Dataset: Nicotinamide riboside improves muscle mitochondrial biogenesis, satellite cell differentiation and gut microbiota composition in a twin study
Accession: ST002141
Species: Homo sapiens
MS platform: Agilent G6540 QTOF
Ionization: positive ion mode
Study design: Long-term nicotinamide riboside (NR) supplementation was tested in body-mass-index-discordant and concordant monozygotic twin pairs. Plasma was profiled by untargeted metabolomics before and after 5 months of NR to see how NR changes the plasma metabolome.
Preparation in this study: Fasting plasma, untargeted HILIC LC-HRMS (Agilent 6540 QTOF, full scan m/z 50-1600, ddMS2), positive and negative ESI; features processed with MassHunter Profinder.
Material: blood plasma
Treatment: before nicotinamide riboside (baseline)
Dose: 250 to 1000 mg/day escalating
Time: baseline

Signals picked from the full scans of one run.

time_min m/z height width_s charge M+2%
0.42 560.469 1.1e4 4 - -
0.42 750.405 9.6e3 2 - -
0.42 546.453 6.0e3 4 - -
0.42 1194.818 3.2e3 2 1 -
0.43 515.413 1.2e6 2 1 9
0.43 532.440 1.1e6 2 1 9
0.43 663.455 8.7e5 2 1 10
0.43 537.395 5.4e4 2 1 -
0.43 604.461 5.0e4 2 1 11
0.43 559.451 2.5e4 2 - -
0.43 553.369 2.5e4 2 1 17
0.43 621.311 2.0e4 2 - -
0.43 329.215 2.0e4 2 1 -
0.43 647.459 1.5e4 3 1 12
0.43 707.490 1.2e4 2 1 -
0.43 499.435 1.1e4 2 - -
0.43 473.318 1.1e4 3 - -
0.43 607.390 8.2e3 2 - -
0.43 550.416 8.1e3 4 - -
0.43 721.506 6.1e3 2 - -
0.43 801.551 4.2e3 2 - -
0.43 347.225 2.9e3 2 - -
0.44 431.179 4.5e4 2 1 -
0.44 430.379 3.9e4 3 1 -
0.44 531.408 3.3e4 3 - -
0.44 429.373 2.8e4 2 - -
0.44 637.306 2.1e4 2 - -
0.44 654.333 2.0e4 2 1 -
0.44 552.430 1.9e4 2 1 17
0.44 369.352 1.9e4 2 - -
0.44 570.444 1.7e4 3 1 21
0.44 566.411 8.6e3 3 - -
0.44 549.408 7.1e3 2 - -
0.44 445.367 6.8e3 2 - -
0.44 565.403 6.7e3 2 - -
0.44 567.417 5.8e3 3 - -
0.44 530.311 4.4e3 2 - -
0.44 587.438 4.0e3 5 - -
0.44 583.414 4.0e3 2 - -
0.45 585.272 1.8e6 2 1 7
0.45 338.343 2.3e5 2 1 4
0.45 299.140 1.2e5 2 1 -
0.45 622.308 4.6e4 3 1 17
0.45 551.425 3.1e4 2 - -
0.45 714.370 2.7e4 2 1 -
0.45 226.181 2.5e4 2 - -
0.45 228.196 2.4e4 4 1 -
0.45 742.401 2.0e4 2 1 13
0.45 401.342 1.1e4 2 - -
0.45 269.226 1.0e4 2 - -
0.45 244.191 9.9e3 2 - -
0.45 399.250 9.4e3 2 - -
0.45 728.386 9.0e3 2 - -
0.45 694.329 5.1e3 2 - -
0.45 208.170 4.8e3 3 - -
0.45 639.191 3.8e3 2 - -
0.45 896.296 3.8e3 2 - -
0.45 466.244 3.1e3 2 - -
0.45 198.185 2.8e3 2 - -
0.45 480.257 2.7e3 2 - -
0.45 446.243 2.7e3 4 - -
0.45 366.373 2.5e3 3 - -
0.45 574.333 2.4e3 2 - -
0.45 529.425 2.2e3 5 - -
0.46 568.297 2.5e6 2 1 6
0.46 640.318 1.4e5 2 1 7
0.46 584.264 1.2e5 3 - -
0.46 577.483 8.7e4 2 1 21
0.46 320.171 8.4e4 3 1 -
0.46 816.423 7.3e4 2 1 13
0.46 575.467 6.4e4 2 1 -
0.46 392.192 6.3e4 2 1 4
0.46 595.493 4.6e4 2 1 17
0.46 279.232 3.3e4 2 1 -
0.46 281.248 3.2e4 2 1 -
0.46 593.478 2.5e4 2 1 -
0.46 581.240 2.1e4 2 1 -
0.46 312.160 2.0e4 2 - -
0.46 557.457 1.9e4 2 1 -
0.46 177.055 1.9e4 2 - -
0.46 299.259 1.7e4 2 1 -
0.46 223.097 1.6e4 2 1 -
0.46 583.255 1.5e4 2 - -
0.46 436.219 1.4e4 2 - -
0.46 595.308 1.3e4 2 - -
0.46 591.463 1.3e4 2 - -
0.46 297.243 9.9e3 3 1 -
0.46 336.325 9.7e3 2 1 -
0.46 619.496 9.7e3 2 1 -
0.46 464.213 9.5e3 2 - -
0.46 380.337 8.8e3 3 1 -
0.46 617.475 8.6e3 2 1 -
0.46 524.272 8.2e3 2 - -
0.46 574.457 7.5e3 2 - -
0.46 386.218 6.9e3 2 - -
0.46 149.023 6.0e3 2 - -
0.46 450.235 5.9e3 2 - -
0.46 549.449 5.6e3 4 - -
0.46 888.444 5.6e3 2 - -
0.46 277.216 5.5e3 3 - -
0.46 641.544 5.4e3 3 - -
0.46 551.272 5.2e3 2 1 -
0.46 633.451 5.1e3 2 1 -
0.46 405.372 5.0e3 2 - -
0.46 99.044 4.9e3 2 - -
0.46 475.298 4.9e3 4 - -
0.46 547.434 4.4e3 2 1 -
0.46 589.448 4.4e3 2 - -
0.46 712.339 4.3e3 2 - -
0.46 352.321 4.3e3 2 - -
0.46 315.254 4.3e3 2 - -
0.46 572.317 4.2e3 4 - -
0.46 401.267 4.1e3 2 - -
0.46 403.356 3.4e3 2 - -
0.46 607.253 3.2e3 4 - -
0.46 870.434 3.1e3 2 - -
0.46 623.227 3.0e3 3 - -
0.46 501.395 2.9e3 5 - -
0.46 251.200 2.8e3 2 - -
0.46 523.434 2.8e3 3 - -
0.46 621.516 2.7e3 2 - -
0.46 342.192 2.7e3 2 - -
0.46 475.377 2.6e3 3 - -
0.46 474.271 2.5e3 2 - -
0.46 363.311 2.3e3 3 - -
0.47 286.144 8.9e4 2 1 -
0.47 521.420 1.1e4 4 1 -
0.47 295.227 1.0e4 3 1 -
0.47 424.363 9.8e3 2 1 -
0.47 468.389 9.4e3 3 1 -
0.47 639.530 8.2e3 2 - -
0.47 519.405 7.3e3 2 1 -
0.47 698.360 5.9e3 2 - -
0.47 496.276 4.7e3 2 - -
0.47 637.513 4.6e3 2 - -
0.47 300.289 4.5e3 2 - -
0.47 459.250 4.5e3 2 - -
0.47 326.305 4.5e3 2 - -
0.47 540.445 4.2e3 4 1 -
0.47 313.238 4.0e3 2 - -
0.47 540.301 3.9e3 2 - -
0.47 315.195 3.5e3 2 - -
0.47 493.388 3.4e3 3 - -
0.47 631.435 2.6e3 2 - -
0.47 303.144 2.6e3 3 - -
0.47 491.372 2.6e3 3 1 -
0.47 463.342 2.5e3 2 - -
0.47 541.293 2.4e3 2 - -
0.47 616.463 2.3e3 4 - -
0.48 415.212 2.5e4 2 - -
0.48 432.238 1.2e4 2 - -
0.48 183.078 1.1e4 2 - -
0.48 512.415 6.5e3 4 1 -
0.48 556.443 5.5e3 4 - -
0.48 508.311 3.4e3 2 - -
0.48 600.467 2.6e3 6 - -
0.49 387.193 4.7e4 2 1 -
0.49 431.315 2.8e4 2 1 -
0.49 207.159 2.4e4 2 - -
0.49 200.165 1.6e4 2 - -
0.49 315.134 1.3e4 4 - -
0.49 431.233 1.1e4 2 - -
0.49 430.244 7.7e3 4 - -
0.49 636.358 7.5e3 5 - -
0.49 109.101 6.4e3 2 - -
0.49 760.430 4.5e3 2 - -
0.49 804.459 4.2e3 2 - -
0.49 127.112 3.6e3 2 - -
0.49 764.407 3.2e3 2 - -
0.49 752.373 2.2e3 6 1 -
0.50 182.058 2.0e4 2 - -
0.50 165.031 1.3e4 2 - -
0.50 338.181 1.2e4 2 - -
0.50 158.154 4.7e3 13 - -
0.50 470.260 4.6e3 2 - -
0.50 406.208 4.3e3 2 - -
0.50 512.270 3.0e3 6 1 -
0.51 514.286 8.7e4 2 1 6
0.51 266.160 4.1e4 2 1 -
0.51 249.134 3.4e4 2 1 -
0.51 655.317 1.7e4 2 1 -
0.51 436.254 7.2e3 2 - -
0.51 136.112 5.9e3 12 - -
0.51 564.300 3.9e3 3 - -
0.51 322.185 3.0e3 2 - -
0.51 536.271 2.5e3 2 - -
0.52 547.220 7.3e3 3 1 -
0.52 285.124 3.2e3 2 - -
0.53 301.119 7.0e3 5 - -
0.53 153.128 6.1e3 2 - -
0.53 111.117 3.2e3 4 - -
0.53 898.462 2.4e3 3 - -
0.54 211.144 5.6e3 3 - -
0.54 396.223 4.4e3 2 - -
0.54 318.134 3.5e3 2 - -
0.54 277.096 3.3e3 2 - -
0.55 363.217 1.5e4 2 - -
0.55 195.088 1.3e4 2 - -
0.55 289.119 9.8e3 2 - -
0.55 447.310 3.3e3 4 - -
0.55 257.223 3.0e3 2 - -
0.55 205.097 2.7e3 2 - -
0.55 193.143 2.4e3 2 - -
0.56 198.053 5.4e4 2 - -
0.56 181.026 3.7e4 2 - -
0.56 225.064 9.6e3 2 - -
0.56 370.208 5.7e3 2 - -
0.56 197.129 4.7e3 2 - -
0.56 408.331 2.6e3 2 - -
0.57 254.139 6.1e3 2 - -
0.57 593.333 5.0e3 2 - -
0.57 202.087 4.4e3 2 - -
0.58 271.206 9.0e3 2 - -
0.58 442.161 7.6e3 2 - -
0.58 294.111 4.8e3 2 - -
0.59 114.091 2.2e6 2 1 -
0.59 227.176 2.2e5 2 - -
0.59 69.070 5.0e3 4 - -
0.59 79.054 4.3e3 2 - -
0.59 96.081 4.1e3 2 - -
0.59 478.199 3.0e3 2 - -
0.59 776.540 2.8e3 3 1 27
0.59 237.124 2.4e3 2 - -
0.60 583.256 4.1e4 3 - -
0.60 349.140 6.4e3 3 - -
0.60 210.222 6.1e3 3 - -
0.60 220.147 5.8e3 2 - -
0.60 582.247 2.9e3 2 - -
0.61 333.145 3.1e4 4 1 -
0.61 430.387 6.6e3 2 - -
0.61 428.374 4.6e3 4 1 -
0.61 201.161 3.9e3 2 - -
0.62 284.171 1.1e4 2 - -
0.62 402.358 1.1e4 2 - -
0.62 267.145 9.3e3 2 - -
0.62 631.240 3.4e3 4 1 -
0.63 460.276 1.5e4 2 1 -
0.63 647.235 2.9e3 6 1 -
0.64 665.246 4.3e4 3 1 9
0.64 585.270 4.1e4 3 - -
0.64 144.982 1.1e4 5 1 -
0.64 166.159 1.0e4 4 1 -
0.64 144.175 6.5e3 2 - -
0.64 538.483 6.0e3 2 - -
0.64 144.102 5.0e3 2 - -
0.64 184.206 4.1e3 3 - -
0.64 195.121 2.7e3 2 - -
0.65 228.233 1.1e4 2 1 -
0.65 876.683 8.1e3 2 1 -
0.65 849.654 7.8e3 3 - -
0.65 874.667 5.7e3 2 1 -
0.65 878.698 5.4e3 2 1 -
0.65 100.076 5.0e3 2 - -
0.65 844.621 4.9e3 2 - -
0.65 181.072 4.7e3 4 - -
0.66 794.607 5.3e5 2 1 -
0.66 792.592 2.9e5 2 1 -
0.66 818.607 1.4e5 2 1 -
0.66 790.576 1.2e5 2 1 -
0.66 854.569 3.1e4 2 1 -
0.66 816.591 2.9e4 2 1 -
0.66 856.582 2.0e4 2 1 -
0.66 862.632 1.6e4 2 1 -
0.66 858.599 1.5e4 2 - -
0.66 895.604 1.4e4 2 - -
0.66 860.617 1.4e4 2 1 -
0.66 850.667 1.3e4 3 - -
0.67 810.601 1.8e6 2 1 22
0.67 834.602 7.2e5 2 1 -
0.67 766.576 3.9e5 2 1 -
0.67 768.590 3.1e5 2 1 19
0.67 832.587 2.9e5 2 1 -
0.67 830.570 5.6e4 2 1 -
0.67 130.159 4.6e4 2 - -
0.67 1575.158 1.7e4 2 1 -
0.67 765.562 1.4e4 2 - -
0.67 828.553 5.2e3 3 1 -
0.68 782.569 3.6e6 2 1 -
0.68 806.570 2.4e6 2 1 -
0.68 808.584 1.4e6 2 1 -
0.68 1590.144 1.6e5 2 1 97
0.68 742.573 6.0e4 3 1 -
0.68 804.553 4.5e4 2 1 -
0.68 1550.148 1.7e4 2 1 77
0.69 784.583 2.0e6 2 1 -
0.69 786.599 1.4e6 3 1 15
0.69 1564.130 1.3e5 2 1 -
0.69 184.074 2.9e4 3 1 -
0.69 426.357 2.5e4 3 1 -
0.69 1526.138 8.2e3 3 1 90
0.69 779.542 5.6e3 2 - -
0.69 428.371 4.9e3 2 - -
0.69 125.000 4.8e3 4 - -
0.69 1524.133 4.5e3 3 1 -
0.69 1557.157 4.2e3 4 1 -
0.69 1583.184 2.4e3 2 1 -
0.70 758.569 6.5e6 2 1 -
0.70 1516.133 3.4e5 2 1 86
0.70 756.554 2.4e5 2 1 -
0.70 1540.130 1.8e5 2 1 -
0.70 1538.114 2.8e4 2 1 -
0.70 1514.113 2.7e4 2 1 -
0.70 400.342 2.2e4 3 1 -
0.70 1531.145 8.4e3 3 1 56
0.70 775.599 8.0e3 2 - -
0.70 755.541 7.4e3 2 - -
0.70 1502.126 7.2e3 2 1 -
0.70 718.570 5.2e3 3 1 100
0.70 1505.140 4.6e3 2 - -
0.70 1512.104 4.2e3 4 1 -
0.70 716.557 3.0e3 4 1 -
0.70 1500.128 2.7e3 2 1 -
0.71 732.554 1.5e5 2 1 -
0.71 185.129 6.9e4 2 1 -
0.71 730.538 6.6e4 2 1 -
0.71 734.567 4.6e4 2 1 8
0.71 195.123 3.0e4 3 1 -
0.71 706.538 2.4e4 2 1 10
0.71 1490.113 1.6e4 2 1 70
0.71 398.326 1.0e4 2 1 -
0.71 1488.099 7.0e3 2 1 -
0.71 704.522 5.7e3 2 1 -
0.71 212.149 4.9e3 4 - -
0.71 396.310 4.1e3 2 - -
0.72 370.296 9.2e4 2 1 -
0.72 750.543 2.3e4 4 1 -
0.72 1342.834 2.3e4 2 1 60
0.72 372.310 1.9e4 2 1 -
0.72 358.295 1.5e4 2 - -
0.72 151.096 9.4e3 4 - -
0.72 749.533 9.4e3 2 - -
0.72 392.280 9.3e3 2 1 -
0.72 752.556 9.0e3 4 1 -
0.72 122.096 6.4e3 13 - -
0.72 394.296 6.0e3 2 1 -
0.72 316.212 5.6e3 2 - -
0.72 1508.105 5.5e3 2 1 64
0.72 678.506 5.2e3 2 1 -
0.72 126.092 5.0e3 2 - -
0.72 1535.125 2.7e3 2 - -
0.73 585.272 9.1e4 2 1 7
0.73 368.280 3.3e4 3 1 -
0.73 184.170 2.7e4 2 - -
0.73 724.528 1.3e4 2 1 -
0.73 798.580 7.4e3 4 1 -
0.73 570.310 7.4e3 2 1 -
0.73 1366.832 6.6e3 2 1 106
0.73 128.107 4.3e3 2 - -
0.73 583.256 4.1e3 2 - -
0.73 722.514 3.3e3 2 1 -
0.73 581.241 2.3e3 2 - -
0.74 356.280 1.6e4 4 1 -
0.74 726.542 5.0e3 2 1 -
0.74 142.159 4.1e3 2 - -
0.74 802.595 3.1e3 4 1 -
0.74 206.139 3.1e3 2 - -
0.74 424.356 2.7e3 5 - -
0.74 172.134 2.4e3 2 - -
0.75 344.280 5.4e4 2 1 3
0.75 776.579 1.5e4 2 1 -
0.75 764.526 1.4e4 3 1 -
0.75 114.092 9.4e3 9 1 -
0.75 330.264 6.6e3 4 1 -
0.75 366.264 6.6e3 2 1 -
0.75 136.112 3.8e3 4 - -
0.75 123.116 2.3e3 2 - -
0.76 342.264 6.7e4 2 1 -
0.76 774.570 1.8e4 4 1 -
0.76 740.523 7.0e3 3 1 -
0.76 138.128 6.0e3 2 - -
0.76 746.582 5.4e3 4 - -
0.78 139.051 2.7e3 3 - -
0.78 452.394 2.6e3 44 - -
0.79 340.249 7.1e3 4 1 -
0.79 125.107 3.0e3 7 - -
0.79 716.527 2.3e3 2 1 -
0.80 284.295 3.2e3 19 - -
0.82 350.233 1.2e4 4 1 -
0.82 663.454 2.7e3 19 - -
0.83 316.249 1.6e5 4 1 2
0.83 153.066 9.2e4 3 1 1
0.83 328.249 3.7e4 4 1 -
0.84 140.143 1.8e4 4 1 -
0.84 338.342 1.1e4 35 1 -
0.84 146.081 4.7e3 2 - -
0.84 633.256 3.9e3 6 1 -
0.85 136.039 7.6e3 2 - -
0.85 682.364 3.0e3 4 1 -
0.86 174.149 4.9e4 3 1 1
0.86 284.171 1.4e4 2 - -
0.86 267.144 8.3e3 2 1 -
0.86 338.233 5.0e3 4 1 -
0.86 190.144 4.6e3 3 - -
0.86 146.980 4.1e3 19 - -
0.86 228.196 3.5e3 17 - -
0.86 103.955 3.3e3 8 - -
0.86 172.133 2.4e3 3 - -
0.87 314.233 8.5e4 4 1 -
0.87 302.232 3.0e4 2 1 -
0.87 183.113 8.1e3 3 1 -
